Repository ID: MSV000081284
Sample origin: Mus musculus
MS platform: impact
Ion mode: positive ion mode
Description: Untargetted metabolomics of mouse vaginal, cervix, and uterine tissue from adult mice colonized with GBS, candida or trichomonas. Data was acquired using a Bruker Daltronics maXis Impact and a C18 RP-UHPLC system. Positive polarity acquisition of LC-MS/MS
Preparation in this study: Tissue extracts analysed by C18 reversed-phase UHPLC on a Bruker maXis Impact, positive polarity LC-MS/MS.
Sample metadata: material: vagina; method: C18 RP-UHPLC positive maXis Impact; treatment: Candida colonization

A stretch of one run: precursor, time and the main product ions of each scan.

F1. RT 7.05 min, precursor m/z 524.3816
86.099,5 | 104.109,25 | 125.002,6 | 184.077,100 | 185.080,6 | 258.115,3 | 341.312,6 | 506.371,4 | 524.382,21

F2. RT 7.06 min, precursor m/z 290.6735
86.099,12 | 104.110,53 | 112.992,27 | 125.002,14 | 131.003,23 | 136.935,25 | 148.037,7 | 149.011,11 | 154.945,9 | 167.028,13 | 167.046,11 | 172.955,20 | 180.961,20 | 184.076,100 | 190.966,25 | 198.973,19 | 199.979,7 | 210.969,10 | 216.978,20 | 228.983,10 | 229.983,10 | 239.023,8

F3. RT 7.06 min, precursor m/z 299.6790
86.099,13 | 104.109,57 | 112.993,27 | 118.922,12 | 125.002,16 | 131.003,30 | 136.934,43 | 139.032,8 | 149.015,22 | 154.945,58 | 162.950,12 | 172.954,39 | 180.960,26 | 184.076,100 | 185.080,9 | 190.966,39 | 198.972,27 | 210.971,25 | 216.983,29 | 228.981,40 | 240.104,7 | 246.993,13

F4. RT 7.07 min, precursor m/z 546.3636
86.098,8 | 104.109,40 | 146.984,16 | 184.076,9 | 341.312,20 | 342.316,4 | 477.239,4 | 487.290,100 | 488.293,27 | 489.294,4 | 506.368,5 | 543.355,4 | 544.354,4 | 546.365,19

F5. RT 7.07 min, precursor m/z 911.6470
911.648,100

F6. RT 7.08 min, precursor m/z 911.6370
184.074,1 | 911.638,100

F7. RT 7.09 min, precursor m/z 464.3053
154.078,3 | 174.090,5 | 184.075,5 | 191.061,4 | 194.107,4 | 203.113,17 | 223.131,7 | 232.135,8 | 249.100,7 | 252.151,10 | 281.171,9 | 289.133,5 | 290.174,5 | 307.145,11 | 310.195,5 | 310.696,3 | 347.176,12 | 389.258,5 | 405.218,10 | 435.284,6 | 447.294,4 | 464.307,100

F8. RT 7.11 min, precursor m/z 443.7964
104.107,45 | 112.991,9 | 131.001,14 | 158.039,15 | 167.044,24 | 180.958,11 | 184.073,100 | 198.967,10 | 210.967,15 | 216.978,11 | 228.980,20 | 240.098,27 | 254.995,9 | 291.170,28 | 299.671,23 | 314.069,9 | 341.236,11 | 359.245,20 | 363.220,30 | 364.224,12 | 377.201,8 | 381.229,19

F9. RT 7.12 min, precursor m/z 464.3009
104.106,4 | 117.091,6 | 174.091,10 | 184.071,9 | 194.106,5 | 203.112,17 | 223.128,9 | 232.132,9 | 249.102,5 | 252.147,10 | 261.156,4 | 281.170,12 | 289.133,5 | 307.142,8 | 310.188,5 | 347.177,7 | 389.250,5 | 405.211,4 | 435.279,9 | 435.783,4 | 447.294,5 | 464.301,100

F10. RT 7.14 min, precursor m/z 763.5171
184.073,10 | 185.077,1 | 760.490,2 | 760.775,1 | 760.991,2 | 761.108,1 | 761.493,1 | 763.519,100

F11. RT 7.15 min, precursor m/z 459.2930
86.098,7 | 104.105,15 | 117.091,7 | 154.941,8 | 163.017,8 | 167.044,14 | 184.073,41 | 228.978,7 | 233.071,7 | 299.675,7 | 313.201,13 | 331.210,14 | 371.241,13 | 387.227,12 | 389.248,34 | 390.250,11 | 393.212,11 | 447.293,28 | 456.285,8 | 456.310,9 | 457.297,8 | 459.293,100

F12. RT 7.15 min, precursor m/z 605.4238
104.107,3 | 184.072,12 | 337.211,1 | 341.303,2 | 342.310,3 | 343.306,1 | 387.217,1 | 473.306,1 | 477.225,1 | 495.240,1 | 506.299,1 | 561.287,1 | 585.365,1 | 585.858,1 | 601.839,1 | 602.335,3 | 602.866,1 | 603.338,4 | 603.377,6 | 603.703,4 | 603.883,1 | 605.424,100
